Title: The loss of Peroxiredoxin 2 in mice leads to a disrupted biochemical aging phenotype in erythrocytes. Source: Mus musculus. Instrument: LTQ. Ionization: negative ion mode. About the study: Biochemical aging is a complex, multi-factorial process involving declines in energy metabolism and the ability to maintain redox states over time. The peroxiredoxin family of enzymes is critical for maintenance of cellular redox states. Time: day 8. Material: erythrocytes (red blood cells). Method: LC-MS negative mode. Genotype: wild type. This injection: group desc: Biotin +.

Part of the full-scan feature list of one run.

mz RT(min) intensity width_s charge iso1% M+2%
560.3 4.71 1.2e3 9 - - -
442.6 4.71 1.2e3 4 - - -
543.3 4.71 1.2e3 6 - - -
643.3 4.71 1.2e3 1 - - -
545.3 4.71 1.1e3 4 - - -
524.2 4.72 5.8e3 3 - - -
504.3 4.72 3.3e3 2 1 37 -
375.0 4.72 2.3e3 3 - - -
376.3 4.72 2.1e3 4 - - -
387.7 4.72 2.0e3 5 - - -
612.8 4.72 1.6e3 7 - - -
479.8 4.72 1.2e3 10 - - -
523.0 4.72 1.2e3 5 - - -
597.4 4.72 1.0e3 5 - - -
352.9 4.73 1.6e3 5 - - -
384.7 4.73 1.3e3 15 - - -
542.3 4.74 2.0e3 5 - - -
454.5 4.74 1.7e3 5 - - -
314.7 4.74 1.7e3 2 - - -
348.7 4.74 1.4e3 8 - - -
503.4 4.74 1.4e3 4 - - -
236.4 4.74 1.3e3 5 - - -
447.3 4.74 9.6e2 12 - - -
520.4 4.74 1.7e3 7 - - -
474.1 4.74 1.4e3 5 - - -
480.3 4.74 1.2e3 4 - - -
468.3 4.74 1.1e3 7 - - -
586.2 4.74 1.1e3 6 - - -
432.4 4.74 1.0e3 3 - - -
417.3 4.75 2.4e3 7 - - -
518.1 4.75 1.7e3 6 - - -
501.6 4.75 1.5e3 8 - - -
478.5 4.75 1.5e3 4 - - -
377.3 4.75 1.4e3 3 - - -
419.3 4.75 1.4e3 5 - - -
612.4 4.75 1.3e3 5 - - -
444.5 4.75 1.1e3 5 - - -
500.4 4.75 1.1e3 15 - - -
392.4 4.76 2.0e3 12 - - -
405.9 4.76 1.7e3 6 - - -
428.9 4.76 1.5e3 10 - - -
456.4 4.76 1.3e3 5 - - -
600.3 4.76 1.1e3 5 - - -
477.5 4.76 9.6e2 3 - - -
591.9 4.77 2.9e3 4 1 56 30
532.2 4.77 1.9e3 4 1 43 -
174.2 4.77 1.5e3 12 - - -
604.4 4.77 9.8e2 6 - - -
266.4 4.77 5.5e3 2 - - -
309.1 4.77 1.6e3 4 - - -
339.3 4.77 1.4e3 2 - - -
606.7 4.77 1.3e3 3 - - -
409.9 4.77 1.2e3 5 - - -
639.6 4.77 1.2e3 3 - - -
595.2 4.77 9.7e2 4 - - -
310.3 4.78 2.2e3 3 - - -
436.8 4.78 2.0e3 10 - - -
448.6 4.78 1.9e3 2 - - -
374.0 4.78 1.6e3 2 - - -
540.0 4.78 1.2e3 8 - - -
354.8 4.78 1.1e3 5 - - -
451.7 4.78 1.0e3 7 - - -
474.6 4.78 1.0e3 5 - - -
600.6 4.78 9.7e2 5 - - -
252.1 4.79 2.5e3 2 - - -
379.7 4.79 1.2e3 2 - - -
218.2 4.79 1.2e3 7 - - -
397.8 4.79 9.6e2 14 - - -
416.9 4.80 2.0e3 7 - - -
188.1 4.80 1.6e3 9 - - -
525.2 4.80 1.3e3 2 - - -
461.7 4.80 1.2e3 4 - - -
575.4 4.80 1.1e3 4 - - -
353.7 4.80 1.1e3 4 - - -
385.9 4.80 1.1e3 6 - - -
458.4 4.80 1.1e3 3 - - -
390.5 4.80 1.0e3 5 - - -
439.2 4.80 1.0e3 9 - - -
515.3 4.80 9.7e2 9 - - -
208.1 4.81 1.7e3 3 - - -
262.5 4.81 1.4e3 3 - - -
466.4 4.81 1.1e3 9 - - -
685.3 4.81 9.8e2 2 - - -
356.1 4.81 1.9e3 4 - - -
322.9 4.81 1.6e3 3 - - -
409.7 4.81 1.3e3 8 - - -
536.4 4.81 1.2e3 3 - - -
480.7 4.81 1.0e3 11 - - -
465.4 4.81 1.0e3 5 - - -
350.9 4.82 1.9e3 5 - - -
859.0 4.82 1.6e3 4 1 66 -
454.2 4.82 1.3e3 5 - - -
348.2 4.82 1.2e3 8 - - -
344.3 4.82 9.6e2 2 - - -
410.2 4.82 9.6e2 4 - - -
379.9 4.83 7.6e3 2 1 22 -
382.0 4.83 4.5e3 1 1 35 -
242.6 4.83 4.0e3 3 - - -
178.3 4.83 3.3e3 6 - - -
441.7 4.83 2.4e3 3 - - -
